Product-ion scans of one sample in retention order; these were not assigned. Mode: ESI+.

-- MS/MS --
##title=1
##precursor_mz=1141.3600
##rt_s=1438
Product m/z|norm. int.
1123.781|1.00
1053.086|0.55
1106.866|0.47
803.440|0.38
1091.704|0.34
1103.149|0.31
971.682|0.31
1066.854|0.30
1021.365|0.28
556.672|0.26
1081.770|0.25
1111.788|0.25
1055.925|0.23
1093.015|0.21
1127.592|0.20
998.775|0.20
1082.696|0.19
445.299|0.19
1094.971|0.19
801.427|0.19
797.654|0.18
528.572|0.18
913.251|0.18
1025.514|0.17
1089.684|0.16
989.266|0.15
668.837|0.14
1054.988|0.14
1023.619|0.14
836.178|0.14
965.090|0.13
1079.068|0.13
577.643|0.11
742.309|0.08
1093.859|0.08
812.855|0.08

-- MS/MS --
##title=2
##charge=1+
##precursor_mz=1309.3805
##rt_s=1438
Product m/z|norm. int.
1261.570|1.00
1260.765|0.72
429.131|0.65
503.087|0.53
355.148|0.46
504.135|0.40
1275.350|0.30
356.136|0.27
430.220|0.25
445.191|0.24
1259.530|0.22
371.176|0.20
431.049|0.18
341.096|0.17
357.203|0.16
1118.375|0.14
1244.951|0.13
281.166|0.12
505.174|0.12
1148.087|0.09
1221.972|0.09
579.266|0.09
1255.008|0.08
653.390|0.06
359.152|0.06
519.148|0.05
299.063|0.05
1275.964|0.05
1039.371|0.05
577.146|0.05
816.339|0.05
1223.210|0.04
415.160|0.04
1040.514|0.04
444.226|0.04
325.019|0.04

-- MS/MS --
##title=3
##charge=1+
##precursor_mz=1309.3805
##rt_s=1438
Product m/z|norm. int.
1260.300|1.00
1259.553|0.59
429.210|0.55
503.283|0.41
504.235|0.37
430.151|0.36
355.099|0.28
1221.165|0.25
341.056|0.23
1028.964|0.16
1274.281|0.14
280.992|0.13
1258.655|0.12
1022.542|0.11
356.134|0.10
800.115|0.10
1257.070|0.10
325.045|0.09
1193.952|0.08
578.069|0.07
282.102|0.07
445.035|0.06
415.098|0.06
359.958|0.06
342.092|0.05
685.394|0.05
576.582|0.05
893.189|0.05
371.124|0.04
358.867|0.04
372.342|0.04
1272.817|0.04
490.136|0.04
269.137|0.04
1280.628|0.04
1020.095|0.04

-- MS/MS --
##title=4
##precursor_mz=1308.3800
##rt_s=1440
Product m/z|norm. int.
429.003|1.00
355.068|0.93
1258.583|0.80
1259.277|0.71
503.101|0.50
1273.418|0.34
341.067|0.27
1219.953|0.18
281.077|0.17
1257.031|0.16
1272.697|0.12
1241.383|0.10
445.098|0.09
267.095|0.09
265.113|0.09
1204.323|0.09
947.113|0.08
1249.962|0.08
906.463|0.07
1028.103|0.07
1289.540|0.07
1223.112|0.07
997.907|0.07
371.095|0.05
325.018|0.05
1059.192|0.05
306.984|0.05
803.966|0.05
519.595|0.04
880.891|0.04
953.186|0.04
1268.354|0.04
1086.015|0.04
369.350|0.04
743.901|0.04
1275.085|0.04

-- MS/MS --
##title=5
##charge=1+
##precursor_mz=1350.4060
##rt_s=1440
Product m/z|norm. int.
1297.003|1.00
1304.100|0.88
1332.954|0.73
1310.703|0.57
1177.219|0.50
1282.033|0.45
1024.047|0.34
1319.365|0.31
1262.417|0.31
1103.896|0.31
1120.901|0.28
1291.799|0.21
1302.039|0.19
1265.955|0.18
1333.561|0.18
1303.083|0.18
1298.945|0.18
1092.042|0.13
854.047|0.11
1294.816|0.09
1314.116|0.09

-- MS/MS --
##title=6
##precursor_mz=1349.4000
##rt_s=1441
Product m/z|norm. int.
1331.875|1.00
1264.805|0.50
1304.039|0.37
1238.443|0.32
1319.042|0.31
1302.109|0.30
609.458|0.29
1300.851|0.28
1244.821|0.27
1175.862|0.24
1032.178|0.20
1029.494|0.20
1037.027|0.20
1261.297|0.19
1282.400|0.19
1160.921|0.18
1289.256|0.18
681.527|0.18
1263.097|0.16
984.833|0.16
1333.398|0.15
1072.934|0.15
505.188|0.11
1291.136|0.10
1066.596|0.10
1303.108|0.10
1260.048|0.10
565.349|0.09
1292.186|0.09
1097.327|0.07
1289.912|0.06
1261.982|0.05
1228.959|0.05

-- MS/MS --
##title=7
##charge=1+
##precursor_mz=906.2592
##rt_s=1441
Product m/z|norm. int.
355.070|1.00
341.018|0.90
221.084|0.76
359.028|0.56
281.051|0.54
149.045|0.41
225.043|0.35
429.089|0.32
299.062|0.31
285.010|0.25
400.985|0.21
415.036|0.20
239.095|0.17
266.999|0.16
147.066|0.15
207.032|0.15
344.977|0.06
475.004|0.06
326.966|0.05
295.103|0.05
418.996|0.04
167.055|0.04
209.012|0.03
489.058|0.03
324.986|0.02
460.949|0.02
534.973|0.02
339.040|0.01
268.978|0.01
342.996|0.01
265.018|0.01

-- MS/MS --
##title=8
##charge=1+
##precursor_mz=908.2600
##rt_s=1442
Product m/z|norm. int.
221.084|1.00
355.070|1.00
341.018|0.91
149.045|0.69
281.051|0.67
359.029|0.57
357.068|0.54
356.070|0.50
225.043|0.48
343.016|0.48
342.018|0.42
299.062|0.35
285.010|0.31
239.095|0.27
147.066|0.27
222.085|0.25
361.026|0.24
282.052|0.24
429.089|0.24
360.029|0.23
266.999|0.22
431.087|0.22
207.033|0.21
283.048|0.21
223.081|0.20
400.984|0.19
430.090|0.18
402.983|0.16
415.036|0.15
300.062|0.13
417.035|0.13
301.059|0.11
286.010|0.10
226.043|0.10
287.007|0.09
401.984|0.09

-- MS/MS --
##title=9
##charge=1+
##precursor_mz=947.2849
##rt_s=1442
Product m/z|norm. int.
884.874|1.00
929.669|0.98
889.638|0.79
925.555|0.59
887.768|0.58
930.826|0.53
907.795|0.53
911.858|0.51
764.882|0.41
663.265|0.40
928.792|0.40
692.283|0.30
763.026|0.23
821.678|0.21
772.346|0.20
908.847|0.17
864.761|0.17
680.651|0.17
702.255|0.17
886.819|0.17
897.836|0.15
861.868|0.15
814.508|0.13
920.662|0.12
283.025|0.10
899.487|0.09
817.647|0.09
323.275|0.08
904.828|0.07
912.646|0.07
921.700|0.06
933.052|0.05

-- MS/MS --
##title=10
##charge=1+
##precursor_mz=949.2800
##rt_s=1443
Product m/z|norm. int.
863.834|1.00
932.007|0.73
864.865|0.36
911.069|0.31
913.894|0.30
717.782|0.25
931.069|0.24
429.252|0.24
907.233|0.24
936.014|0.23
580.523|0.20
415.421|0.20
912.983|0.18
475.096|0.16
594.281|0.16
311.352|0.13
820.829|0.13
653.366|0.12
892.021|0.12
666.036|0.11
844.393|0.11
933.297|0.09
589.094|0.09
889.285|0.08
919.994|0.07
377.178|0.07
503.212|0.06
866.692|0.06
905.868|0.05

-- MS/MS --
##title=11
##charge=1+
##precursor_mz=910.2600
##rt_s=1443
Product m/z|norm. int.
221.085|1.00
357.068|0.95
343.016|0.86
149.045|0.83
355.070|0.73
342.019|0.61
341.018|0.58
356.071|0.58
281.051|0.51
223.081|0.49
361.027|0.49
225.043|0.46
283.049|0.46
359.030|0.45
222.085|0.37
431.087|0.34
358.068|0.34
285.010|0.33
360.029|0.33
282.052|0.33
147.066|0.30
301.059|0.28
344.017|0.27
299.062|0.27
239.095|0.24
300.062|0.23
362.026|0.22
402.980|0.22
417.034|0.22
207.032|0.20
287.007|0.19
227.040|0.19
429.090|0.19
226.043|0.17
345.014|0.17
151.042|0.16

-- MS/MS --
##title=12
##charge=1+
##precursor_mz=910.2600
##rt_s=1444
Product m/z|norm. int.
431.115|1.00
430.086|0.49
432.082|0.45
429.139|0.42
357.067|0.40
433.082|0.35
355.107|0.27
356.092|0.25
343.041|0.22
358.110|0.16
893.211|0.15
359.093|0.14
341.099|0.12
342.134|0.11
283.149|0.08
281.094|0.08
505.199|0.07
282.108|0.05
892.004|0.05
344.047|0.05
345.091|0.05
506.183|0.04
267.141|0.04
268.982|0.04
221.201|0.03
504.059|0.03
361.019|0.03
285.035|0.03
507.164|0.03
223.182|0.02
326.967|0.02
579.230|0.02
503.249|0.02
268.006|0.02
655.208|0.02
653.363|0.02

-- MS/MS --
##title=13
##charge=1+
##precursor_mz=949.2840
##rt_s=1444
Product m/z|norm. int.
865.848|1.00
920.281|0.73
914.796|0.68
882.220|0.59
326.994|0.47
508.804|0.46
946.095|0.35
593.176|0.35
595.333|0.33
221.036|0.31
916.006|0.28
866.729|0.27
791.663|0.24
652.035|0.22
910.805|0.21
810.681|0.20
529.459|0.19
933.137|0.18
893.836|0.18
823.834|0.17
309.276|0.17
934.870|0.15
890.174|0.14
369.357|0.13
355.365|0.12
541.792|0.12
903.803|0.11
567.363|0.10
848.724|0.10
428.920|0.09
870.574|0.08
472.405|0.08
923.952|0.06
893.048|0.05
806.881|0.04

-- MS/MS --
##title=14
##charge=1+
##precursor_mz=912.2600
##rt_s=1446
Product m/z|norm. int.
221.085|1.00
897.187|0.80
896.178|0.80
357.068|0.72
149.045|0.67
359.061|0.66

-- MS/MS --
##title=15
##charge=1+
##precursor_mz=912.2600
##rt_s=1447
Product m/z|norm. int.
431.091|1.00
433.077|0.85
432.090|0.82
357.075|0.57
358.061|0.38
359.066|0.35
430.128|0.34
434.063|0.33
356.059|0.22
343.043|0.22
429.051|0.19
355.109|0.18
435.061|0.18
343.997|0.15
895.265|0.13
345.111|0.13
342.027|0.12
360.048|0.11
283.068|0.10
894.256|0.10
341.032|0.08
361.108|0.08
507.135|0.07
282.078|0.07
505.218|0.06
269.003|0.06
285.158|0.06
284.049|0.06
281.049|0.06
508.195|0.05
506.205|0.05
346.006|0.04
221.163|0.04
655.158|0.03
223.113|0.03
327.047|0.03

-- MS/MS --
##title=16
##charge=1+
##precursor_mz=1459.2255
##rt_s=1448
Product m/z|norm. int.
1337.231|1.00
1322.990|0.59
1411.347|0.38
1336.360|0.34
1410.713|0.32
1249.175|0.29
1353.281|0.18
1235.125|0.17
1425.137|0.16
1427.225|0.16
1352.644|0.15
1248.251|0.10
1161.139|0.09
1443.185|0.07
1234.138|0.07
1426.228|0.05
1335.089|0.05
1147.119|0.04
1263.307|0.04
1175.195|0.04
1409.592|0.03
1247.135|0.03
1160.183|0.02
1459.205|0.02
1442.117|0.02
1351.447|0.02
1338.071|0.02
1027.170|0.02
1321.497|0.02
1262.452|0.02
1233.098|0.01
1323.810|0.01
1261.644|0.01
1159.197|0.01
1101.193|0.01
1174.099|0.01

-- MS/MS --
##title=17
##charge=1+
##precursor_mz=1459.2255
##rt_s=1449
Product m/z|norm. int.
1336.029|1.00
1410.040|0.51
1321.995|0.50
1352.111|0.30
1248.013|0.26
1335.162|0.23
1425.818|0.19
1233.943|0.17
1423.962|0.14
1409.228|0.14
1321.021|0.11
1441.862|0.10
1351.182|0.09
1262.059|0.08
1247.109|0.08
1159.970|0.07
1233.005|0.05
1159.029|0.04
1174.025|0.04
1145.979|0.02
1337.059|0.02
1099.996|0.02
1410.723|0.02
1370.900|0.02
1173.103|0.01
1085.994|0.01
1353.739|0.01
1144.909|0.01
1026.021|0.01
1426.620|0.01
1373.732|0.01

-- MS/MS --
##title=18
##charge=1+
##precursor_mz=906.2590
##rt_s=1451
Product m/z|norm. int.
355.070|1.00
341.018|0.88
221.085|0.69
359.029|0.54
281.052|0.53
149.045|0.38
225.043|0.33
299.062|0.30
429.089|0.27
285.010|0.22
415.037|0.20
400.985|0.19
239.095|0.18
147.066|0.17
207.033|0.14
266.999|0.13
326.967|0.06
475.004|0.06
344.977|0.06
418.996|0.05
295.104|0.04
167.056|0.04
489.057|0.03
324.988|0.03
209.011|0.03
339.040|0.02
342.995|0.02
534.972|0.01
184.075|0.01
433.445|0.01

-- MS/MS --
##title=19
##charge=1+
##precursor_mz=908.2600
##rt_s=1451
Product m/z|norm. int.
341.018|1.00
221.084|0.98
355.070|0.94
281.051|0.70
149.045|0.61
356.070|0.60
359.028|0.59
357.067|0.56
225.043|0.50
342.019|0.42
343.016|0.41
299.061|0.38
361.027|0.28
429.089|0.27
147.065|0.26
285.009|0.25
222.084|0.23
282.051|0.21
239.094|0.21
431.084|0.20
360.026|0.19
400.985|0.19
283.049|0.19
207.031|0.17
223.080|0.15
415.036|0.15
267.000|0.15
430.090|0.15
268.996|0.11
402.984|0.11
286.010|0.11
300.062|0.10
301.058|0.10
287.009|0.10
150.044|0.10
226.045|0.09

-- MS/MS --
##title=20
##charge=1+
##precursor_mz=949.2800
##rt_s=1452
Product m/z|norm. int.
913.239|1.00
931.762|0.74
921.669|0.61
863.844|0.52
905.689|0.42
829.768|0.33
653.085|0.33
682.270|0.30
677.425|0.29
771.553|0.27
855.120|0.26
923.851|0.26
864.805|0.22
723.052|0.22
632.758|0.21
351.175|0.20
837.768|0.19
839.114|0.17
371.380|0.17
916.709|0.16
911.860|0.14
945.434|0.13
866.614|0.13
623.255|0.12
931.056|0.11
898.626|0.10
871.677|0.10
890.726|0.04

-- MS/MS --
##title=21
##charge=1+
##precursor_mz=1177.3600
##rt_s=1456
Product m/z|norm. int.
237.079|1.00
238.080|0.34
239.076|0.20
223.064|0.08
163.061|0.06
207.069|0.04
311.099|0.04
224.065|0.03
312.096|0.03
281.053|0.03
225.046|0.03
149.044|0.02
282.047|0.02
147.066|0.02
240.077|0.02
469.905|0.02
751.409|0.02
146.189|0.02
730.338|0.02
625.416|0.02
689.218|0.02
448.805|0.02
157.991|0.02
299.157|0.02
159.048|0.02
355.120|0.02
647.716|0.02

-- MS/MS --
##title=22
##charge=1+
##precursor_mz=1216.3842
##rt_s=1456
Product m/z|norm. int.
1179.202|1.00
1129.222|0.86
1157.161|0.45
1160.208|0.36
1202.452|0.33
891.684|0.30
1167.675|0.29
850.780|0.28
591.418|0.27
1199.073|0.25
1159.532|0.22
1128.206|0.21
1088.026|0.18
1168.691|0.17
1116.768|0.15
1170.934|0.13
967.250|0.10
1199.750|0.10
1047.610|0.10
1174.362|0.08

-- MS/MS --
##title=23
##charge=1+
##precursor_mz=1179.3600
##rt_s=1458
Product m/z|norm. int.
1130.239|1.00
1129.061|0.13
908.340|0.02
907.383|0.02
906.280|0.01
1116.308|0.01

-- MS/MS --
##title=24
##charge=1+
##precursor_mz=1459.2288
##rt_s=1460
Product m/z|norm. int.
1336.963|1.00
1323.133|0.39
1425.205|0.32
1411.207|0.32
1249.132|0.25
1353.167|0.18
1235.045|0.15
1427.184|0.11
1410.343|0.10
1424.300|0.09
1352.336|0.08
1248.286|0.08
1322.185|0.08
1161.117|0.06
1234.157|0.06
1426.493|0.06
1443.164|0.05
1160.155|0.05
1263.299|0.04
1175.218|0.03
1335.329|0.03
1262.504|0.03
1247.093|0.03
1321.206|0.02
1101.153|0.02
1147.070|0.02
1337.762|0.02
1174.133|0.01
1442.202|0.01
1146.106|0.01
1350.849|0.01
1353.824|0.01
1233.226|0.01
999.091|0.01
953.226|0.01
1087.131|0.01

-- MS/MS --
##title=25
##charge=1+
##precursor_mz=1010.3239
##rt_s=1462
Product m/z|norm. int.
237.042|1.00
311.081|0.16
355.043|0.13
371.042|0.12
607.126|0.09
445.106|0.08
429.027|0.07
385.047|0.07
681.053|0.07
459.035|0.06
533.169|0.06
280.982|0.05
341.004|0.05
755.117|0.05
503.048|0.04
207.032|0.03
903.128|0.03
829.296|0.03
267.025|0.03
519.189|0.03
295.079|0.03
978.353|0.02
221.067|0.02
977.216|0.01
284.973|0.01
325.013|0.01
369.176|0.01
358.982|0.01
268.882|0.01
299.037|0.01

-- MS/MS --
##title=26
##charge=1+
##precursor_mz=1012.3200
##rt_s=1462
Product m/z|norm. int.
237.079|1.00
238.080|0.24
239.076|0.14
223.064|0.06
311.098|0.05
207.068|0.04
221.084|0.03
225.044|0.03
163.061|0.02
281.051|0.02
207.032|0.02
149.045|0.02
312.099|0.01
224.065|0.01
313.096|0.01

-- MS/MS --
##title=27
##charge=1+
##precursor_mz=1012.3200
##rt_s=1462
Product m/z|norm. int.
237.032|1.00
238.006|0.33
239.089|0.21
311.073|0.15
371.155|0.11
354.989|0.07
312.065|0.05
609.122|0.05
608.203|0.04
905.255|0.04
682.276|0.04
429.081|0.04
341.037|0.04
459.208|0.04
757.183|0.04
445.152|0.04
207.012|0.04
356.072|0.04
385.181|0.04
281.066|0.04
533.151|0.03
460.140|0.03
373.130|0.03
313.063|0.03
372.030|0.03
683.168|0.03
534.055|0.03
607.138|0.03
357.107|0.03
980.377|0.03
831.318|0.03
267.014|0.03
447.110|0.03
446.152|0.03
535.114|0.03
430.049|0.03

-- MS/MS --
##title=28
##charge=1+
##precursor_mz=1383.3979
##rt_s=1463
Product m/z|norm. int.
1335.336|1.00
1334.539|0.87
429.126|0.62
1349.282|0.33
355.050|0.31
356.090|0.28
503.220|0.24
431.154|0.21
341.107|0.18
505.130|0.15
504.236|0.15
324.909|0.15
357.119|0.14
430.158|0.12
1333.480|0.12
1097.189|0.09
1319.373|0.08
1332.384|0.07
1317.970|0.07
342.236|0.06
998.654|0.06
576.917|0.05
447.101|0.04
281.013|0.04
445.060|0.04
905.492|0.04
596.921|0.04
801.193|0.04
1366.025|0.04
1368.197|0.04
873.185|0.04
1294.162|0.03
343.258|0.03
980.685|0.03
446.471|0.03
1067.693|0.03

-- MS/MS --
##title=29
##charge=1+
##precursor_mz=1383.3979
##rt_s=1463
Product m/z|norm. int.
1334.400|1.00
1333.363|0.90
429.083|0.68
355.182|0.52
503.037|0.33
430.064|0.33
1348.370|0.30
341.034|0.22
356.176|0.21
1347.762|0.17
1295.132|0.13
504.004|0.13
1096.475|0.09
1018.104|0.08
281.105|0.08
577.170|0.07
325.150|0.07
578.245|0.07
1332.265|0.06
1366.195|0.05
325.922|0.05
371.070|0.05
1240.982|0.04
1318.373|0.04
1338.959|0.04
651.018|0.04
342.232|0.04
446.193|0.04
978.487|0.04
741.250|0.03
1317.146|0.03
282.184|0.03
345.037|0.03
1045.882|0.03
491.506|0.03
1184.185|0.03

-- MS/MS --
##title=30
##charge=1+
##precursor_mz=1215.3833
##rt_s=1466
Product m/z|norm. int.
1200.218|1.00
1131.206|0.96
1040.101|0.59
1179.884|0.58
1158.642|0.46
1176.847|0.34
1052.497|0.33
1054.298|0.33
1198.109|0.31
1127.930|0.29
1197.393|0.24
876.956|0.19
1180.815|0.18
913.847|0.18
932.658|0.13

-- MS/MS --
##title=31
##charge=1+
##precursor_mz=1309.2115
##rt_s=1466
Product m/z|norm. int.
1277.203|1.00
1189.238|0.39
1293.224|0.31
1276.539|0.20
1101.148|0.07
1292.572|0.07
1188.320|0.07
1115.122|0.04
1027.144|0.03
1275.595|0.03
1278.176|0.02
1203.175|0.02
1100.205|0.02
1114.440|0.02
1041.210|0.01
1113.260|0.01

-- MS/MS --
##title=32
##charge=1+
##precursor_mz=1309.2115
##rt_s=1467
Product m/z|norm. int.
1276.112|1.00
1188.090|0.32
1292.010|0.32
1114.209|0.07
1100.070|0.07
1274.736|0.05
1187.122|0.05
1202.139|0.03
1276.938|0.03
1099.124|0.02
1113.394|0.01
1026.092|0.01

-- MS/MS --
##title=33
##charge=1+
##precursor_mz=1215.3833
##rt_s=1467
Product m/z|norm. int.
1156.007|1.00
1179.082|0.71
1197.597|0.69
1127.058|0.54
1182.895|0.39
693.398|0.34
451.208|0.32
1045.646|0.28
1186.561|0.26
1076.054|0.26
1147.749|0.25
942.925|0.24
1129.941|0.24
1166.890|0.23
867.146|0.23
965.206|0.23
958.976|0.22
1068.062|0.19
1177.217|0.19
1157.181|0.17
647.793|0.17
1121.509|0.16
789.125|0.15
1041.955|0.13
1099.076|0.12
1164.558|0.11
1172.895|0.10
1038.802|0.09

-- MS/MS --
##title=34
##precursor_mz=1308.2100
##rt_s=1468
Product m/z|norm. int.
1275.212|1.00
1187.084|0.54
1291.288|0.29
1274.526|0.22
1290.683|0.15
1099.058|0.14
1113.111|0.09
1201.092|0.04
1024.982|0.04
1275.997|0.02
1187.728|0.01
1011.049|0.01
1220.193|0.01

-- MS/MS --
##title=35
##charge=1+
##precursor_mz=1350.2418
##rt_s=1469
Product m/z|norm. int.
1247.127|1.00
1070.891|0.59
1315.768|0.45
1335.223|0.42
1291.610|0.41
1314.263|0.39
1320.867|0.38
1189.247|0.35
1297.035|0.29
1267.191|0.27
1126.433|0.26
1269.128|0.25
1175.190|0.24
946.846|0.23
1333.317|0.22
1290.566|0.21
1020.962|0.20
1299.839|0.17
1234.211|0.17
1317.246|0.16
1263.190|0.15
1302.160|0.12
322.065|0.11
1303.094|0.11
1299.031|0.10
1312.755|0.08
1293.752|0.08
939.105|0.08
980.456|0.08
1289.700|0.05

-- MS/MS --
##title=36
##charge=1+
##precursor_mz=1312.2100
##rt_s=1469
Product m/z|norm. int.
1279.142|1.00
1191.152|0.39
1295.053|0.32
1278.170|0.20
1190.416|0.15
1103.099|0.07
1117.068|0.05
1293.903|0.04
1189.085|0.04
1029.087|0.02
1101.920|0.02
1205.183|0.02
1116.197|0.01
1204.149|0.01
1026.055|0.01

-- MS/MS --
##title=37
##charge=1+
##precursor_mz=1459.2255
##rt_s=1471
Product m/z|norm. int.
1337.239|1.00
1425.182|0.42
1323.126|0.41
1411.218|0.40
1336.524|0.34
1353.276|0.31
1249.232|0.27
1235.083|0.18
1321.963|0.13
1352.617|0.13
1427.276|0.12
1443.450|0.11
1263.192|0.10
1442.766|0.10
1161.221|0.09
1410.360|0.07
1426.601|0.07
1248.259|0.07
1234.249|0.07
1335.187|0.05
1175.195|0.05
1351.753|0.05
1424.000|0.04
1147.154|0.04
1247.462|0.04
1160.563|0.04
1262.147|0.03
1372.173|0.02
1233.128|0.02
1412.182|0.02
1375.260|0.02
1409.567|0.02
1320.521|0.02
1115.198|0.01
1413.239|0.01
1174.332|0.01

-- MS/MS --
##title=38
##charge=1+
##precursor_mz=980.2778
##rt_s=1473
Product m/z|norm. int.
281.051|1.00
341.018|0.96
221.084|0.91
355.070|0.81
149.045|0.64
299.062|0.58
359.029|0.56
225.043|0.47
415.037|0.43
285.010|0.26
429.089|0.24
147.066|0.24
239.095|0.22
207.032|0.19
266.999|0.17
400.985|0.17
344.976|0.14
326.966|0.13
475.003|0.09
167.055|0.06
295.103|0.05
324.986|0.05
209.012|0.04
418.996|0.04
503.108|0.03
283.030|0.02
489.054|0.02
460.951|0.02
265.018|0.02
223.063|0.02
342.996|0.01
268.978|0.01
227.021|0.01
399.004|0.01
339.040|0.01
534.977|0.01

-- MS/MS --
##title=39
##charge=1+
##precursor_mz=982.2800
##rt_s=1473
Product m/z|norm. int.
221.084|1.00
281.051|1.00
149.045|0.80
341.018|0.75
355.070|0.65
299.061|0.59
225.043|0.56
359.028|0.46
342.018|0.34
356.070|0.33
282.051|0.31
343.016|0.31
147.066|0.30
415.036|0.29
357.068|0.28
285.009|0.25
283.048|0.23
360.029|0.23
239.095|0.22
207.032|0.22
222.085|0.21
361.027|0.20
300.062|0.19
266.999|0.18
416.038|0.16
417.035|0.15
429.089|0.15
301.059|0.14
223.080|0.13
344.976|0.11
400.984|0.10
226.043|0.10
326.964|0.09
431.086|0.09
286.010|0.08
430.087|0.08

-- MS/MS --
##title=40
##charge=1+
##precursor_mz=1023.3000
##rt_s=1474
Product m/z|norm. int.
994.875|1.00
978.317|0.36
773.291|0.36
964.781|0.31
962.527|0.23
839.864|0.21
840.890|0.20
937.507|0.19
992.684|0.18
980.779|0.16
518.732|0.16
965.768|0.16
502.668|0.15
654.402|0.13
963.754|0.09
943.345|0.08
1015.083|0.05
535.020|0.05
820.420|0.05

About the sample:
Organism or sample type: Homo sapiens
Instrument: LTQ Velos ETD
Study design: Cerebrospinal fluid from patients with undiagnosed diseases, their relatives and a reference population of people with no known metabolic disease was analysed by lipidomics and metabolomics. Each patient is compared against the reference population to find outlying metabolites and lipids.
Material: cerebrospinal fluid
Method: LC-MS/MS lipidomics, positive mode
Clinical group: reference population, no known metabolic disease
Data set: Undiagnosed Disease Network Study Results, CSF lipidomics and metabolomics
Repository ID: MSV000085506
